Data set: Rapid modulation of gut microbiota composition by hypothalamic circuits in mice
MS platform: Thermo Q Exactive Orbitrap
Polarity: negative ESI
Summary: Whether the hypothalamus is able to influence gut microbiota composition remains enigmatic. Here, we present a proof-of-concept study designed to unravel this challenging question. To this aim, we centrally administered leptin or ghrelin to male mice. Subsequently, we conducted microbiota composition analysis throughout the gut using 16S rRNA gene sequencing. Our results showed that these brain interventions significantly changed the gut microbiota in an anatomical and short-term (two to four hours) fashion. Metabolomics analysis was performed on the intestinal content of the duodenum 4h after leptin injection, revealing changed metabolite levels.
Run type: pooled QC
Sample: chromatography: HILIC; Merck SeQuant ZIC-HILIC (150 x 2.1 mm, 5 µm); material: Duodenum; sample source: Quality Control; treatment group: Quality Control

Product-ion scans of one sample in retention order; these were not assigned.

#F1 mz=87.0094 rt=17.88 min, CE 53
[50.0109, 80]
[51.9817, 82]
[52.9891, 84]
[59.0646, 100]
[67.9391, 90]
[78.8876, 80]

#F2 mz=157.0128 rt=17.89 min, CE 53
[51.1785, 39]
[59.5105, 37]
[67.3538, 46]
[89.0251, 100]
[134.1708, 47]

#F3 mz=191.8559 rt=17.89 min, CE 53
[61.9883, 100]
[62.0286, 21]
[80.1006, 18]
[91.9928, 29]
[136.8600, 21]
[145.8637, 31]
[163.8739, 21]

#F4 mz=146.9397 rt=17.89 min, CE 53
[61.9883, 100]

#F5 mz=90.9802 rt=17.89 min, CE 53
[69.1428, 99]
[73.7895, 100]

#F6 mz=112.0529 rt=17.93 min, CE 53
[53.5555, 2]
[58.4374, 2]
[60.2778, 2]
[72.6742, 2]
[74.5609, 2]
[74.8631, 2]
[83.2085, 2]
[91.9925, 4]
[103.9973, 2]
[112.0531, 100]

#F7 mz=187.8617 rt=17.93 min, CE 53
[61.9883, 100]
[115.9214, 2]
[140.9580, 2]
[141.8694, 49]
[159.8799, 35]
[187.8622, 4]

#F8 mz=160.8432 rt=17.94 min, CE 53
[51.9672, 5]
[57.8949, 4]
[84.9930, 5]
[85.0406, 5]
[91.9916, 12]
[100.8663, 5]
[160.8434, 100]

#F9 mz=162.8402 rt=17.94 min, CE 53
[51.0483, 5]
[54.0330, 4]
[61.9884, 21]
[91.9933, 6]
[162.8405, 100]

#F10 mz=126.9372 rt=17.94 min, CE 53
[61.0398, 8]
[68.9389, 9]
[82.9467, 100]
[91.9893, 9]
[103.0187, 9]

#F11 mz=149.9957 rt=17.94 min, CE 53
[59.5977, 84]
[98.6838, 84]
[110.6574, 100]

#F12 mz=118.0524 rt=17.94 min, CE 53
[72.0093, 30]
[74.0250, 100]
[91.9913, 50]
[118.0524, 32]

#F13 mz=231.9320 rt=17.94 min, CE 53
[58.5055, 24]
[61.9883, 65]
[76.8307, 28]
[91.9914, 29]
[99.9269, 100]
[100.7329, 27]
[114.7005, 24]

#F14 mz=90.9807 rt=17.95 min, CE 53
[52.9113, 91]
[56.5262, 100]
[79.3182, 91]

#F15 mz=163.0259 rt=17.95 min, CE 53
[61.9884, 100]
[91.9900, 58]
[130.0654, 31]

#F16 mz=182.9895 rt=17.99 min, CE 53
[68.9959, 100]
[112.9871, 25]

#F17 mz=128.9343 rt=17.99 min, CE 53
[84.9436, 100]
[91.9883, 15]
[91.9930, 21]

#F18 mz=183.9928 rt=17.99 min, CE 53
[57.9754, 13]
[60.0812, 6]
[68.9958, 100]
[69.9993, 48]
[113.9903, 19]

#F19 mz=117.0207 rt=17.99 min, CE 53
[50.6129, 6]
[69.2372, 7]
[73.0297, 100]
[80.8031, 7]
[82.1789, 9]
[103.0212, 7]
[117.0212, 12]

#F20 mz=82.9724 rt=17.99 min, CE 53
[50.0880, 88]
[55.2261, 84]
[64.7561, 100]
[73.0436, 96]

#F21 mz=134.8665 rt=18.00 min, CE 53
[65.0145, 46]
[66.0097, 16]
[89.0251, 16]
[91.9900, 10]
[92.0262, 100]
[106.9595, 7]
[134.8668, 58]

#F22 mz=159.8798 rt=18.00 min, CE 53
[61.9883, 100]
[79.9256, 11]
[141.8695, 21]
[159.8797, 27]

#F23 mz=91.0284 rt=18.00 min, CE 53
[51.4456, 83]
[57.1151, 84]
[58.5842, 90]
[66.1499, 92]
[66.6644, 100]

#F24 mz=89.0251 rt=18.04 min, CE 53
[52.5022, 2]
[53.2272, 2]
[53.8997, 2]
[63.5365, 2]
[71.0139, 3]
[72.5540, 2]
[77.3757, 2]
[86.7248, 2]
[89.0251, 100]

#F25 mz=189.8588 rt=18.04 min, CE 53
[61.9883, 100]
[91.9884, 4]
[91.9931, 5]
[143.8665, 74]
[161.8771, 43]
[189.8593, 8]

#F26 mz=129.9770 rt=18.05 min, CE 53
[58.0188, 3]
[61.9883, 100]
[88.0410, 5]
[91.9889, 6]

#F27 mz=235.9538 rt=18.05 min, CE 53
[60.6677, 4]
[61.9884, 100]
[65.9193, 5]
[81.1239, 6]
[83.1221, 6]
[99.2270, 6]
[99.2764, 6]
[125.8726, 6]
[166.5207, 6]
[214.3874, 6]

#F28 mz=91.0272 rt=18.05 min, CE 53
[53.1212, 100]
[56.7318, 87]
[64.6500, 75]
[71.5169, 78]
[78.0652, 89]
[83.7769, 93]

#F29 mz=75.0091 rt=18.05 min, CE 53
[52.5562, 10]
[54.2017, 8]
[75.0091, 100]

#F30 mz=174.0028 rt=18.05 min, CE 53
[55.4745, 11]
[61.9883, 100]
[73.1294, 11]
[74.8009, 12]
[89.3207, 10]
[91.9922, 15]
[112.4594, 10]
[134.6943, 12]
[171.0654, 11]

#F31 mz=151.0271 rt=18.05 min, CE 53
[51.6246, 39]
[85.3001, 54]
[91.9912, 71]
[108.0220, 59]
[132.6534, 52]
[151.0273, 100]

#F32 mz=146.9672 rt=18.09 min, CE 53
[61.9884, 100]

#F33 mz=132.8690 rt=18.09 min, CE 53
[68.9958, 58]
[71.0139, 64]
[72.9932, 18]
[115.0050, 71]
[132.8692, 100]

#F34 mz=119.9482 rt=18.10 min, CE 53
[50.7852, 6]
[61.9883, 100]
[70.1664, 7]
[83.2194, 7]
[85.5766, 8]
[91.9925, 23]
[109.8330, 8]

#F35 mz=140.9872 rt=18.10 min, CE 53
[56.8881, 84]
[56.9265, 99]
[57.8907, 86]
[92.3096, 99]
[102.0287, 95]
[137.3727, 100]

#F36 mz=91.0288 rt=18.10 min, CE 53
[54.5436, 100]
[55.8734, 76]
[59.8867, 82]
[69.7173, 82]

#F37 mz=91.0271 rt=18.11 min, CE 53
[57.2711, 78]
[57.7363, 85]
[71.2868, 78]
[78.3648, 83]
[85.0851, 100]
[85.7794, 83]

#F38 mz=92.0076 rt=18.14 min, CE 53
[73.7767, 96]
[77.3840, 100]

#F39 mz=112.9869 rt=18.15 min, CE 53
[68.9959, 100]
[91.9905, 2]
[112.9874, 3]

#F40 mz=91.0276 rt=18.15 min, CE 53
[61.9283, 86]
[82.7742, 100]

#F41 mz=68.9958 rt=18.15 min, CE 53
[66.8998, 100]

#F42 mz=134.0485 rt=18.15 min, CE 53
[88.0903, 17]
[91.9911, 25]
[92.0261, 25]
[107.0377, 22]
[134.0486, 100]

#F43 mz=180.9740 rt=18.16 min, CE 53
[65.0145, 44]
[91.9922, 70]
[92.0264, 51]
[107.0384, 47]
[130.0106, 43]
[135.0330, 100]

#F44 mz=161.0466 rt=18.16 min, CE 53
[55.9677, 73]
[86.7173, 100]
[137.4156, 88]

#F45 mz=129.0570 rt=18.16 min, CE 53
[77.3421, 10]
[80.9264, 11]
[83.7543, 11]
[84.9436, 100]
[121.9230, 12]

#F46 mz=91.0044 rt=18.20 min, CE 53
[50.0382, 84]
[50.0735, 65]
[50.9588, 100]
[55.9691, 96]
[57.0259, 67]
[61.9319, 83]
[62.0727, 68]
[66.9401, 86]
[75.0207, 86]
[77.9404, 79]
[79.9070, 89]
[80.0513, 83]
[82.9641, 75]

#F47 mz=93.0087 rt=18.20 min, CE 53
[57.9036, 71]
[61.0400, 69]
[73.0065, 85]
[93.0099, 100]

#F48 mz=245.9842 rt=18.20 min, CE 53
[61.9884, 100]
[68.9961, 2]
[110.9087, 2]
[157.9427, 2]

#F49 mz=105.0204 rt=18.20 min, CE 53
[59.0138, 100]
[65.1987, 11]
[71.5446, 8]
[90.4697, 10]
[105.0208, 15]

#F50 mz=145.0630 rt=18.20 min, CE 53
[51.0791, 63]
[83.0753, 100]
[101.0739, 85]
[109.1228, 85]
[142.1470, 79]
[145.0629, 93]

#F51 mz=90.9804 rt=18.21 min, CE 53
[52.9577, 90]
[53.0192, 85]
[54.5973, 93]
[55.7281, 100]
[61.7700, 92]

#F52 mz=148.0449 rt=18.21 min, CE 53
[51.4348, 54]
[53.7455, 62]
[62.9855, 100]
[81.4670, 72]
[138.6805, 68]

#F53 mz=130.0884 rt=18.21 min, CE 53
[51.0276, 4]
[61.0074, 4]
[61.9883, 100]
[91.9894, 6]
[130.0889, 6]

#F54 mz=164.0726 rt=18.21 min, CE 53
[53.9002, 81]
[79.0120, 99]
[124.8456, 90]
[147.0468, 100]

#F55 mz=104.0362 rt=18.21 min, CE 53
[55.0060, 27]
[72.0095, 46]
[74.0250, 100]
[104.0363, 35]

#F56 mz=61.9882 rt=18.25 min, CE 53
[61.9883, 100]

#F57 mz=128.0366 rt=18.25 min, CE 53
[59.7152, 9]
[66.2773, 9]
[71.7566, 11]
[79.5365, 10]
[128.0368, 100]

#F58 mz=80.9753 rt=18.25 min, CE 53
[60.6847, 100]
[70.4577, 84]

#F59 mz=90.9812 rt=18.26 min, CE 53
[50.2631, 77]
[59.3258, 72]
[62.0258, 71]
[65.5554, 64]
[79.3280, 81]
[79.8801, 100]
[84.0766, 77]

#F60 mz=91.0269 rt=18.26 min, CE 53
[50.5996, 76]
[61.2600, 78]
[61.5320, 77]
[61.7042, 73]
[71.0674, 87]
[76.1168, 78]
[83.0219, 100]
[87.0659, 89]
